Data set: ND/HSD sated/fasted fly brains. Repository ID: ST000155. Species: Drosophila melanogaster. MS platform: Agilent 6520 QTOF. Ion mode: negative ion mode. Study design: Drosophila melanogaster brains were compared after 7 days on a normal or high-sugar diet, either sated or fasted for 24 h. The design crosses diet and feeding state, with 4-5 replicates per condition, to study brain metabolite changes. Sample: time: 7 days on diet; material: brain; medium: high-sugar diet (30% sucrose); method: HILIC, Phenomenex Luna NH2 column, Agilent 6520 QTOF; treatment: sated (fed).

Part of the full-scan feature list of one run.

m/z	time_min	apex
288.907	15.71	1.3e3
194.005	15.71	8.6e2
275.949	15.72	7.7e2
346.987	15.74	1.3e3
310.902	15.74	1.0e3
171.984	15.74	8.4e2
461.948	15.74	7.6e2
88.041	15.76	1.9e3
383.971	15.76	1.7e3
325.007	15.76	1.3e3
303.930	15.76	9.3e2
362.959	15.76	9.0e2
156.988	15.76	7.8e2
381.906	15.76	6.3e2
291.924	15.77	7.7e2
343.949	15.79	9.9e2
225.953	15.79	9.4e2
170.989	15.79	6.8e2
287.955	15.79	6.5e2
71.014	15.81	1.2e3
192.950	15.81	6.5e2
487.099	15.82	7.8e2
287.912	15.87	7.2e2
285.099	15.87	6.9e2
317.039	15.89	2.0e3
339.022	15.89	9.7e2
102.056	15.89	9.6e2
210.919	15.91	1.8e3
248.972	15.91	1.5e3
234.919	15.91	9.7e2
196.903	15.91	7.4e2
397.987	15.92	1.6e3
562.034	15.92	1.5e3
223.993	15.92	1.2e3
317.944	15.92	8.9e2
331.054	15.94	1.8e3
353.034	15.94	8.2e2
364.892	15.97	7.2e2
396.867	15.99	7.2e2
115.076	16.01	7.6e2
247.045	16.02	8.7e2
288.910	16.09	1.4e3
192.954	16.09	8.4e2
234.923	16.12	1.3e3
156.987	16.12	8.9e2
370.866	16.16	7.4e2
171.138	16.17	9.8e2
214.916	16.19	1.0e3
255.231	16.22	1.2e3
1000.924	16.22	1.2e3
288.908	16.22	1.1e3
270.928	16.22	6.9e2
983.996	16.24	7.0e2
235.183	16.24	6.9e2
156.942	16.26	1.5e3
169.983	16.26	1.3e3
293.888	16.26	9.6e2
235.178	16.27	6.5e2
370.868	16.29	6.9e2
352.855	16.31	8.2e2
154.060	16.31	6.5e2
234.924	16.32	1.3e3
364.891	16.32	9.7e2
60.994	16.36	7.2e2
249.026	16.37	8.0e2
956.974	16.41	1.1e3
192.954	16.41	8.0e2
192.904	16.42	1.6e3
288.912	16.44	9.0e2
156.946	16.46	1.5e3
236.862	16.47	1.4e3
140.937	16.49	9.5e2
247.042	16.49	8.0e2
269.067	16.51	1.2e3
188.903	16.52	1.9e3
150.938	16.52	1.3e3
880.021	16.52	1.3e3
352.859	16.54	9.9e2
230.858	16.57	9.2e2
192.902	16.59	1.8e3
196.908	16.59	9.5e2
134.971	16.61	6.5e2
212.910	16.65	9.6e2
137.936	16.65	8.0e2
277.087	16.65	7.5e2
336.898	16.67	1.9e3
270.878	16.67	1.6e3
194.940	16.67	1.3e3
152.931	16.69	9.0e2
192.953	16.72	7.9e2
269.061	16.72	7.6e2
249.024	16.74	7.5e2
134.932	16.75	6.4e2
236.860	16.77	1.4e3
233.041	16.79	6.5e2
214.912	16.80	1.4e3
248.870	16.80	1.2e3
168.042	16.82	7.3e2
1030.006	16.82	7.2e2
176.928	16.82	7.1e2
194.900	16.82	6.8e2
230.862	16.82	6.5e2
705.991	16.84	1.8e3
255.233	16.85	1.5e3
331.038	16.85	8.0e2
115.076	16.85	6.8e2
114.926	16.87	1.7e3
156.987	16.87	7.4e2
128.035	16.92	1.8e3
242.079	16.92	6.8e2
236.859	16.94	1.2e3
199.072	16.94	6.5e2
156.944	16.95	2.1e3
247.040	16.95	1.0e3
239.064	16.95	8.1e2
235.182	16.95	6.6e2
157.123	16.97	1.8e3
248.972	16.97	1.6e3
150.937	16.97	1.4e3
294.889	16.97	1.2e3
194.939	16.99	1.4e3
168.044	16.99	7.0e2
270.883	17.00	1.5e3
176.045	17.00	9.4e2
325.017	17.00	7.9e2
287.910	17.00	6.8e2
1041.040	17.04	8.8e2
249.024	17.04	7.5e2
140.938	17.05	1.0e3
691.973	17.05	9.1e2
204.913	17.05	8.1e2
256.092	17.07	9.5e2
171.137	17.07	8.1e2
296.085	17.10	2.1e3
283.264	17.10	9.0e2
204.912	17.10	8.0e2
257.923	17.10	6.6e2
1000.923	17.12	1.0e3
145.061	17.14	1.2e3
233.063	17.14	8.1e2
283.265	17.14	7.5e2
212.912	17.14	7.1e2
194.939	17.15	1.4e3
337.898	17.15	8.7e2
214.913	17.19	1.5e3
212.907	17.19	7.2e2
94.982	17.22	7.1e2
354.857	17.22	6.4e2
312.902	17.24	8.2e2
98.952	17.24	7.0e2
140.013	17.29	1.5e3
116.964	17.32	9.6e2
192.902	17.39	1.4e3
312.894	17.40	6.4e2
366.886	17.42	1.0e3
312.902	17.45	9.8e2
173.107	17.47	9.5e2
412.823	17.49	8.0e2
335.901	17.50	9.7e2
152.935	17.50	8.3e2
430.833	17.50	6.9e2
192.905	17.52	1.1e3
430.837	17.59	6.8e2
270.888	17.60	9.2e2
283.263	17.62	6.6e2
338.899	17.64	7.1e2
210.921	17.65	2.0e3
270.883	17.67	9.9e2
412.819	17.69	6.4e2
1000.918	17.70	6.9e2
258.039	17.75	1.1e3
311.902	17.75	9.5e2
150.943	17.77	6.6e2
155.946	17.80	1.5e3
165.020	17.80	6.9e2
398.860	17.80	6.5e2
352.858	17.84	1.9e3
192.904	17.87	1.2e3
270.885	17.87	1.0e3
430.831	17.87	9.2e2
173.103	17.90	9.9e2
490.796	17.92	6.9e2
294.890	17.95	1.6e3
312.899	17.95	9.8e2
365.888	17.97	9.2e2
440.873	17.97	7.0e2
354.857	18.00	6.9e2
268.902	18.09	7.7e2
194.937	18.10	1.2e3
173.100	18.10	7.6e2
274.881	18.12	1.6e3
248.974	18.12	1.4e3
996.011	18.12	1.1e3
257.925	18.12	8.7e2
289.909	18.12	7.0e2
983.998	18.12	6.9e2
372.865	18.15	7.8e2
444.864	18.17	7.8e2
290.905	18.17	6.5e2
366.887	18.19	1.9e3
